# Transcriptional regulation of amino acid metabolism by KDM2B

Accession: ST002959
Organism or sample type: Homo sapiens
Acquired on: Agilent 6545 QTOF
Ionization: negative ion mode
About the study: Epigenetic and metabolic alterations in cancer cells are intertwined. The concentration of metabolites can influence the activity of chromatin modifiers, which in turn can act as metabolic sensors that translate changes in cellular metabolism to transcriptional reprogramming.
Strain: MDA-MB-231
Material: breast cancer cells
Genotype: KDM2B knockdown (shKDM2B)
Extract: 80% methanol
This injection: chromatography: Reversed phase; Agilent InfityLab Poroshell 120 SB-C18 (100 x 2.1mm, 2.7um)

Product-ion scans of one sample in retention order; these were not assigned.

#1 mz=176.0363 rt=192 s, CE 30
78.957 62.3%
100.008 27.1%
101.004 100.0%
131.015 6.9%
133.031 7.6%
145.028 4.9%
146.026 60.5%
146.961 7.1%
158.925 30.3%
174.009 4.8%
176.034 8.2%

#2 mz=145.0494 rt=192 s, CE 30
72.930 32.7%
87.024 64.9%
101.004 100.0%
111.958 26.8%

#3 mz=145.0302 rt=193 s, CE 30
52.751 8.6%
55.788 11.1%
56.100 9.5%
71.243 18.3%
87.024 38.5%
101.004 22.8%
117.267 8.2%
145.030 100.0%

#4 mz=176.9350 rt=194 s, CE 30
78.957 74.0%
100.008 13.1%
101.004 100.0%
131.014 6.8%
133.029 6.8%
141.867 4.4%
146.026 37.1%
158.925 28.1%
175.004 18.7%
176.935 37.4%

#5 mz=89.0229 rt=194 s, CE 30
60.992 1.5%
71.012 3.5%
87.007 2.5%
89.023 100.0%

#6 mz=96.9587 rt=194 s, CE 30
69.808 4.4%
78.957 100.0%
96.958 86.2%

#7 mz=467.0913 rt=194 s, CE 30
76.006 9.4%
84.044 11.0%
95.899 10.7%
105.995 17.1%
128.034 96.0%
134.986 10.9%
143.046 23.2%
146.044 11.1%
160.006 36.0%
162.023 61.2%
166.932 10.4%
175.017 35.6%
179.047 20.1%
197.056 30.2%
202.115 10.4%
210.089 23.2%
226.083 19.5%
254.077 26.9%
272.087 35.5%
286.050 15.7%
304.061 100.0%
355.303 13.9%

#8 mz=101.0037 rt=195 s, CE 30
53.166 6.4%
59.996 5.8%
71.655 7.2%
77.524 7.8%
81.788 6.6%
101.004 100.0%

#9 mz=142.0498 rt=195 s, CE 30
72.929 97.3%
84.409 100.0%
105.665 89.6%

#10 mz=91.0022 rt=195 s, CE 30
50.980 79.2%
72.057 100.0%

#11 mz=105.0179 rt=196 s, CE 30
59.012 16.8%
72.992 56.5%
75.007 7.7%
95.956 7.8%
105.018 100.0%

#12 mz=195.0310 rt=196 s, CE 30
89.003 4.2%
130.991 4.4%
160.840 100.0%

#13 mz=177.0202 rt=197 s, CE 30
78.957 81.1%
100.008 11.3%
101.004 100.0%
131.014 5.2%
133.030 10.3%
141.868 7.7%
146.026 27.0%
158.925 29.6%
175.004 17.0%

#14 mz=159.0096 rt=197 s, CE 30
57.033 1.8%
78.958 1.3%
86.058 1.1%
97.064 1.7%
100.007 9.3%
101.004 21.6%
116.927 1.3%
130.982 5.1%
159.010 100.0%

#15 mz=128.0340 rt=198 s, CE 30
71.529 68.1%
77.663 34.7%
79.672 33.4%
94.306 37.4%
103.444 34.7%
109.236 37.0%
128.033 100.0%

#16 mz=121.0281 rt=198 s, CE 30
52.764 5.6%
55.655 6.0%
84.773 5.5%
88.697 5.0%
121.028 100.0%

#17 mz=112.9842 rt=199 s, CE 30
68.994 100.0%
112.984 4.6%

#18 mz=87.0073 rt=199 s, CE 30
72.929 31.8%
87.007 100.0%

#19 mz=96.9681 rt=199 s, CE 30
78.957 100.0%

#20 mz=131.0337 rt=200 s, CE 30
65.054 30.4%
69.913 26.8%
72.932 32.1%
87.044 100.0%

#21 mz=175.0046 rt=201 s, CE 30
72.992 12.5%
75.007 7.7%
100.007 24.7%
101.004 62.4%
118.965 10.0%
131.015 7.8%
145.029 24.6%
146.026 48.3%
146.959 100.0%

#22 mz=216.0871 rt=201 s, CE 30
72.007 6.5%
98.023 8.3%
125.872 4.2%
144.030 100.0%
145.033 4.5%
157.862 4.7%
159.858 6.1%

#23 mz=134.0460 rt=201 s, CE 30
51.721 6.3%
61.816 6.6%
80.320 6.7%
99.837 6.7%
107.035 16.3%
107.254 6.9%
134.047 100.0%

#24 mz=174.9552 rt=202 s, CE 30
72.992 14.4%
75.008 12.8%
100.007 30.5%
101.004 62.3%
117.035 5.3%
118.965 11.3%
131.014 9.3%
145.029 23.0%
146.026 32.9%
146.959 100.0%

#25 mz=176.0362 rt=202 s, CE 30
78.957 60.8%
100.008 26.1%
101.004 100.0%
131.014 6.0%
133.030 6.6%
145.028 5.3%
146.026 59.4%
146.959 7.8%
158.925 25.8%
174.009 5.3%
176.034 10.7%

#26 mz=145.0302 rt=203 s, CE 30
71.243 11.2%
73.378 7.3%
76.290 7.1%
81.122 8.6%
87.024 33.8%
93.374 8.8%
101.004 26.7%
145.030 100.0%

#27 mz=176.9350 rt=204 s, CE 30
78.957 71.3%
100.008 11.7%
101.004 100.0%
131.015 5.7%
133.030 6.5%
141.867 5.6%
146.026 29.8%
158.925 24.6%
175.004 17.2%
176.935 34.2%

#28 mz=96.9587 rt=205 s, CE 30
78.957 100.0%
79.956 4.2%
96.958 88.8%

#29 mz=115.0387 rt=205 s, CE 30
51.267 57.3%
72.525 55.7%
72.930 100.0%
88.490 59.2%

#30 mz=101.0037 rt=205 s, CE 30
57.156 6.5%
71.654 7.2%
81.736 6.4%
101.003 100.0%
